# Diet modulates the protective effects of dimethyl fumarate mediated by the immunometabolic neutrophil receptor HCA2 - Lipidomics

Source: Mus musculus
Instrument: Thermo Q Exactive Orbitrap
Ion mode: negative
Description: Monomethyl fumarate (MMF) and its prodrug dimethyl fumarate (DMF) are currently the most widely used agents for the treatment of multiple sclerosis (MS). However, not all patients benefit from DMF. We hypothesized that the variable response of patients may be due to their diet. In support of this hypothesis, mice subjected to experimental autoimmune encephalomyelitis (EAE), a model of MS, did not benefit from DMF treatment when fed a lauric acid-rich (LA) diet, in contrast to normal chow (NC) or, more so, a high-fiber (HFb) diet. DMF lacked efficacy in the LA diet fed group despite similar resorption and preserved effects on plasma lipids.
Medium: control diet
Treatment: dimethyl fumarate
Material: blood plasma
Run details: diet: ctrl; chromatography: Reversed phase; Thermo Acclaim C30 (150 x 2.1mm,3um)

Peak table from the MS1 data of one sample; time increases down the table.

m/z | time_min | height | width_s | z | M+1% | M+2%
960.5190 | 7.47 | 5.6e5 | 16 | 1 | 58 | 22
893.5352 | 7.47 | 4.5e5 | 16 | - | - | -
1028.5064 | 7.47 | 3.9e5 | 16 | 1 | 63 | -
1096.4936 | 7.47 | 3.0e5 | 16 | 1 | 58 | -
1164.4821 | 7.47 | 2.1e5 | 16 | 1 | 47 | -
1654.1063 | 7.47 | 1.4e5 | 12 | 1 | 88 | -
1232.4691 | 7.47 | 1.4e5 | 14 | 1 | 51 | -
1068.4926 | 7.47 | 1.3e5 | 15 | 1 | 52 | 56
1790.0799 | 7.47 | 1.3e5 | 10 | 1 | 95 | -
1422.8088 | 7.47 | 1.2e5 | 10 | 1 | 86 | -
1740.0653 | 7.47 | 1.2e5 | 14 | - | - | -
932.5187 | 7.47 | 1.1e5 | 15 | 1 | 71 | -
1218.7444 | 7.47 | 8.9e4 | 10 | - | - | -
1995.0396 | 7.47 | 8.2e4 | 12 | - | - | -
845.5249 | 7.47 | 7.6e4 | 16 | 1 | 62 | -
786.5299 | 7.47 | 7.4e4 | 19 | - | - | -
788.4308 | 7.47 | 7.2e4 | 13 | 1 | 42 | -
868.5711 | 7.47 | 7.2e4 | 14 | - | - | -
1984.0285 | 7.47 | 5.5e4 | 13 | - | - | -
1043.5195 | 7.47 | 4.8e4 | 10 | - | - | -
1190.5373 | 7.47 | 4.5e4 | 13 | 1 | 84 | -
1364.4864 | 7.47 | 4.5e4 | 10 | - | - | -
1554.4334 | 7.47 | 4.1e4 | 13 | - | - | -
714.5080 | 7.52 | 5.5e5 | 15 | 1 | 45 | -
771.5656 | 7.52 | 5.2e5 | 17 | 1 | 47 | 12
820.5138 | 7.52 | 3.2e5 | 12 | 1 | 50 | -
910.5039 | 7.52 | 2.2e5 | 12 | 1 | 57 | -
978.4909 | 7.52 | 1.6e5 | 10 | - | - | -
1046.4789 | 7.52 | 1.6e5 | 12 | 1 | 47 | -
711.5438 | 7.52 | 1.3e5 | 19 | - | - | -
870.5862 | 7.52 | 1.2e5 | 15 | - | - | -
839.5579 | 7.52 | 1.1e5 | 35 | - | - | -
1809.0586 | 7.52 | 7.6e4 | 21 | - | - | -
1182.4551 | 7.52 | 7.2e4 | 9 | - | - | -
1916.0424 | 7.52 | 5.0e4 | 13 | - | - | -
2012.0196 | 7.52 | 4.9e4 | 12 | - | - | -
1395.4992 | 7.52 | 4.0e4 | 13 | - | - | -
1472.8259 | 7.54 | 5.3e5 | 12 | 1 | 100 | -
842.5171 | 7.54 | 3.1e5 | 15 | 1 | 60 | -
950.5109 | 7.54 | 2.7e5 | 12 | 1 | 42 | -
901.5422 | 7.54 | 1.7e5 | 35 | 1 | 54 | -
1114.4639 | 7.54 | 1.0e5 | 9 | - | - | -
756.4824 | 7.54 | 8.4e4 | 9 | - | - | -
1001.5096 | 7.54 | 6.1e4 | 19 | - | - | -
1120.4937 | 7.59 | 1.2e5 | 9 | - | - | -
1158.4686 | 7.59 | 4.2e4 | 18 | - | - | -
632.4930 | 7.62 | 5.1e5 | 13 | 1 | 42 | -
907.5348 | 7.62 | 4.5e5 | 13 | 1 | 45 | -
916.5330 | 7.62 | 3.5e5 | 15 | 1 | 53 | -
1140.4809 | 7.62 | 3.0e5 | 19 | 1 | 72 | -
984.5194 | 7.62 | 2.0e5 | 15 | 1 | 54 | -
1208.4699 | 7.62 | 1.6e5 | 17 | 1 | 88 | -
1052.5069 | 7.62 | 1.4e5 | 12 | - | - | -
1276.4569 | 7.62 | 1.4e5 | 15 | - | - | -
834.5660 | 7.62 | 1.1e5 | 13 | - | - | -
1089.4811 | 7.62 | 6.0e4 | 17 | 1 | 78 | -
1271.7465 | 7.67 | 7.3e5 | 11 | 1 | 63 | 28
765.5756 | 7.67 | 7.2e5 | 17 | 1 | 43 | -
1004.5066 | 7.67 | 6.7e5 | 20 | 1 | 67 | 23
1072.4939 | 7.67 | 4.9e5 | 19 | 1 | 65 | 21
788.5201 | 7.67 | 3.4e5 | 13 | 1 | 44 | -
776.5249 | 7.67 | 2.8e5 | 9 | - | - | -
1490.0967 | 7.67 | 2.2e5 | 11 | - | - | -
904.5326 | 7.67 | 2.1e5 | 11 | - | - | -
705.5532 | 7.67 | 2.1e5 | 17 | - | - | -
1339.7336 | 7.67 | 2.0e5 | 11 | - | - | -
844.5702 | 7.67 | 1.9e5 | 20 | 1 | 49 | -
1692.0683 | 7.67 | 1.8e5 | 15 | 1 | 119 | 98
1897.0268 | 7.67 | 1.4e5 | 13 | - | - | -
972.5194 | 7.67 | 1.1e5 | 11 | - | - | -
1716.0690 | 7.67 | 1.0e5 | 11 | - | - | -
1674.0916 | 7.72 | 7.1e5 | 16 | 1 | 105 | -
900.5753 | 7.72 | 6.1e5 | 17 | 1 | 45 | -
736.4915 | 7.72 | 6.0e5 | 13 | - | - | -
1742.0780 | 7.72 | 5.6e5 | 16 | 1 | 122 | -
1810.0671 | 7.72 | 4.3e5 | 16 | 1 | 101 | -
894.5863 | 7.72 | 4.0e5 | 13 | 1 | 40 | -
1557.0884 | 7.72 | 3.4e5 | 15 | 1 | 75 | -
1878.0522 | 7.72 | 2.9e5 | 16 | 1 | 71 | -
828.4801 | 7.72 | 2.4e5 | 18 | - | - | -
1556.0875 | 7.72 | 2.2e5 | 13 | - | - | -
1624.0783 | 7.72 | 2.1e5 | 15 | 1 | 129 | 95
1258.4844 | 7.72 | 2.1e5 | 13 | - | - | -
932.5636 | 7.72 | 2.0e5 | 16 | - | - | -
795.5194 | 7.72 | 1.8e5 | 15 | - | - | -
1946.0405 | 7.72 | 1.8e5 | 13 | 1 | 120 | -
1760.0580 | 7.72 | 1.7e5 | 13 | 1 | 92 | 63
2481.6317 | 7.72 | 1.7e5 | 18 | - | - | -
1828.0430 | 7.72 | 1.2e5 | 15 | - | - | -
405.1890 | 7.72 | 1.2e5 | 57 | - | - | -
1071.5094 | 7.72 | 9.0e4 | 15 | - | - | -
855.4998 | 7.72 | 7.8e4 | 25 | - | - | -
1235.5171 | 7.72 | 6.6e4 | 13 | - | - | -
1122.5090 | 7.77 | 7.3e5 | 16 | 1 | 48 | 24
864.5738 | 7.77 | 5.6e5 | 16 | 1 | 41 | -
796.5135 | 7.77 | 5.2e5 | 16 | 1 | 50 | -
1190.4968 | 7.77 | 4.2e5 | 16 | 1 | 52 | -
1860.0812 | 7.77 | 3.4e5 | 10 | - | - | -
840.5309 | 7.77 | 3.2e5 | 13 | 1 | 55 | -
867.5492 | 7.77 | 3.0e5 | 16 | - | - | -
